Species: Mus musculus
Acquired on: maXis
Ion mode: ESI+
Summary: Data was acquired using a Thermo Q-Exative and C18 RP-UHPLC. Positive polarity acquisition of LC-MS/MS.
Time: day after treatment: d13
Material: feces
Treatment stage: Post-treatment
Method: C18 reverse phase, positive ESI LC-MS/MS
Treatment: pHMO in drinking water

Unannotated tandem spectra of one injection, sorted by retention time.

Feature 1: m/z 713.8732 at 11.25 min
711.8557: 1.00
711.5150: 0.99
711.2573: 0.64
438.3182: 0.56
700.0033: 0.50
711.7653: 0.50
467.3411: 0.44
712.1727: 0.44
402.2816: 0.42
351.2403: 0.40

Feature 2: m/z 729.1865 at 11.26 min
706.5238: 1.00
706.8574: 0.72
706.1908: 0.67
707.1905: 0.29
707.5241: 0.14
706.3089: 0.06
725.8688: 0.05
707.8627: 0.04
687.1606: 0.04
726.5331: 0.04

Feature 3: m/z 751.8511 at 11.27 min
706.5247: 1.00
706.1890: 0.79
706.8624: 0.75
707.1940: 0.41
707.5251: 0.15
117.0973: 0.14
511.3671: 0.13
707.8759: 0.10
749.8792: 0.08
511.8716: 0.08

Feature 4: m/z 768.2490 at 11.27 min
721.1982: 1.00
720.8652: 0.90
721.8699: 0.77
721.5320: 0.69
409.2880: 0.47
496.3614: 0.43
446.3072: 0.42
447.3204: 0.41
417.2847: 0.39
753.5374: 0.37

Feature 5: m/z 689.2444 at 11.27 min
687.1729: 1.00
689.2476: 0.69
687.5111: 0.42
686.8393: 0.41
381.7538: 0.12
175.1456: 0.12
614.4373: 0.10
195.1615: 0.09
450.9839: 0.09
322.2028: 0.09

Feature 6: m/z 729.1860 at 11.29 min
706.5226: 1.00
706.1880: 0.84
706.8591: 0.52
707.1902: 0.34
707.5310: 0.15
726.2001: 0.10
725.5331: 0.10
707.8572: 0.09
725.1984: 0.05
725.8658: 0.05

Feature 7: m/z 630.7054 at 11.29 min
630.7013: 1.00
548.3839: 0.17
602.0253: 0.15
158.9742: 0.13
497.3390: 0.13
99.0902: 0.12
621.4588: 0.11
428.1896: 0.11
620.3145: 0.10
627.2509: 0.10

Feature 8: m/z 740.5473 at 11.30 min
740.5464: 1.00
721.5339: 0.10
721.1981: 0.07
737.5386: 0.06
720.8711: 0.06
215.1603: 0.06
722.1974: 0.06
179.1274: 0.05
467.8380: 0.05
700.2480: 0.04

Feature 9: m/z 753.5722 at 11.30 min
706.8566: 1.00
706.1889: 0.98
706.5237: 0.96
707.1896: 0.32
117.0993: 0.14
737.5434: 0.13
424.2957: 0.12
707.5316: 0.12
467.8533: 0.11
709.5126: 0.11

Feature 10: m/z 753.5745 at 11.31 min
706.5238: 1.00
706.1885: 0.66
706.8552: 0.62
707.1925: 0.22
467.3360: 0.21
707.5238: 0.14
482.3371: 0.13
447.3210: 0.11
453.3230: 0.10
419.2840: 0.10

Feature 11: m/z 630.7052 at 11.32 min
630.7067: 1.00
438.8109: 0.20
193.0224: 0.18
396.7714: 0.14
490.8409: 0.13
447.3517: 0.12
117.1004: 0.12
158.9745: 0.12
406.9696: 0.12
357.0023: 0.12

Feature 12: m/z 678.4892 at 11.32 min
678.4899: 1.00
672.4758: 0.15
401.2827: 0.14
540.8917: 0.11
327.2395: 0.10
506.3371: 0.10
613.4421: 0.10
339.1781: 0.10
519.8600: 0.10
641.7086: 0.09

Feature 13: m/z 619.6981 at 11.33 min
619.6947: 1.00
478.0157: 0.40
461.8219: 0.36
315.2158: 0.28
249.0210: 0.26
414.0082: 0.24
548.4091: 0.24
587.5944: 0.24
435.2824: 0.23
519.3749: 0.23

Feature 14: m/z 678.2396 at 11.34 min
678.2370: 1.00
674.7355: 0.13
541.8839: 0.10
371.2564: 0.10
546.8955: 0.09
615.4475: 0.09
489.8502: 0.09
556.3843: 0.09
490.8369: 0.08
330.2202: 0.08

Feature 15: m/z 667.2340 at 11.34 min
667.2330: 1.00
90.9813: 0.12
338.2209: 0.11
403.2642: 0.11
583.4388: 0.11
533.3672: 0.10
226.9621: 0.10
609.4028: 0.09
281.2004: 0.08
342.2310: 0.08

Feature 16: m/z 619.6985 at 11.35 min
619.6954: 1.00
409.2974: 0.29
438.8149: 0.28
158.9699: 0.21
511.8631: 0.19
440.9915: 0.18
617.4571: 0.18
315.2040: 0.18
503.3441: 0.18
308.2055: 0.17

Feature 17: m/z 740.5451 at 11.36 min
740.5458: 1.00
737.5441: 0.03
467.3367: 0.02
380.2642: 0.02
460.8277: 0.02
621.4490: 0.02
460.3246: 0.02
409.2843: 0.02
518.3682: 0.02
518.8690: 0.02

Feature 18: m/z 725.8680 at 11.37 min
725.8685: 1.00
706.5216: 0.22
706.1876: 0.10
706.8514: 0.08
707.1835: 0.08
724.3212: 0.04
175.1459: 0.04
438.3134: 0.04
409.2879: 0.04
583.4069: 0.04

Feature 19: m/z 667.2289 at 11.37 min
667.2307: 1.00
526.3589: 0.11
454.6573: 0.11
374.2435: 0.10
409.2887: 0.10
468.3317: 0.10
467.8499: 0.09
663.7296: 0.08
493.3100: 0.08
573.4850: 0.08

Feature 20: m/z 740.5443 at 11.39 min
740.5443: 1.00
438.3072: 0.03
737.5413: 0.03
467.3304: 0.02
402.2769: 0.02
621.4534: 0.02
117.0952: 0.02
431.3021: 0.02
679.4967: 0.02
389.2755: 0.02

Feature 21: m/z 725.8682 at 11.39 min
725.8677: 1.00
706.1889: 0.09
706.5168: 0.07
706.8546: 0.05
554.3896: 0.04
447.3156: 0.04
117.0954: 0.04
621.4501: 0.03
496.3543: 0.03
409.2884: 0.02

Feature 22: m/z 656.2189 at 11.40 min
656.2214: 1.00
584.4142: 0.14
510.3453: 0.11
439.2870: 0.10
533.3604: 0.09
620.1874: 0.09
335.7613: 0.09
397.2706: 0.08
421.2878: 0.08
547.3943: 0.08

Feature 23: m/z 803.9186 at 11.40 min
803.9205: 1.00
755.2162: 0.08
497.3411: 0.06
755.5543: 0.06
754.8853: 0.06
740.2123: 0.05
755.8809: 0.05
756.2201: 0.04
725.5449: 0.04
438.3101: 0.04

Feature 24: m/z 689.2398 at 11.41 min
689.2398: 1.00
687.1682: 0.61
686.8334: 0.51
687.4971: 0.42
686.1539: 0.36
483.3351: 0.26
525.8781: 0.26
686.5011: 0.25
645.1784: 0.24
505.3680: 0.23

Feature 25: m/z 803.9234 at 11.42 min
803.9256: 1.00
755.2227: 0.18
755.5626: 0.12
756.2268: 0.10
755.8755: 0.08
740.2007: 0.08
468.3287: 0.07
467.3245: 0.06
410.2773: 0.06
381.2573: 0.06

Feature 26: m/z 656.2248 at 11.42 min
656.2211: 1.00
468.8175: 0.11
652.9683: 0.09
409.2978: 0.08
620.4294: 0.08
519.3503: 0.08
424.7869: 0.08
382.2617: 0.07
476.3518: 0.07
511.3523: 0.07

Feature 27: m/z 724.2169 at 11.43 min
409.2922: 1.00
438.3141: 0.96
467.3361: 0.93
447.3166: 0.85
721.1978: 0.84
389.2713: 0.77
720.8652: 0.63
721.5268: 0.63
525.3851: 0.60
371.2657: 0.47

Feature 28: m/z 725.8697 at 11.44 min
725.8701: 1.00
467.3335: 0.03
525.3763: 0.03
438.3083: 0.02
409.2930: 0.02
706.5138: 0.02
554.8994: 0.02
389.2714: 0.02
563.4026: 0.02
496.3532: 0.02

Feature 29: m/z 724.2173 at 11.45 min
438.3086: 1.00
467.3313: 0.97
505.3626: 0.68
409.2900: 0.66
447.3165: 0.65
389.2708: 0.57
525.3793: 0.54
313.2154: 0.54
380.2650: 0.52
679.4966: 0.51

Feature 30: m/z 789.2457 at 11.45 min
789.2446: 1.00
740.5453: 0.23
740.8790: 0.21
740.2072: 0.15
741.2205: 0.12
725.5291: 0.09
741.5504: 0.06
489.3553: 0.06
496.3506: 0.04
380.2687: 0.04
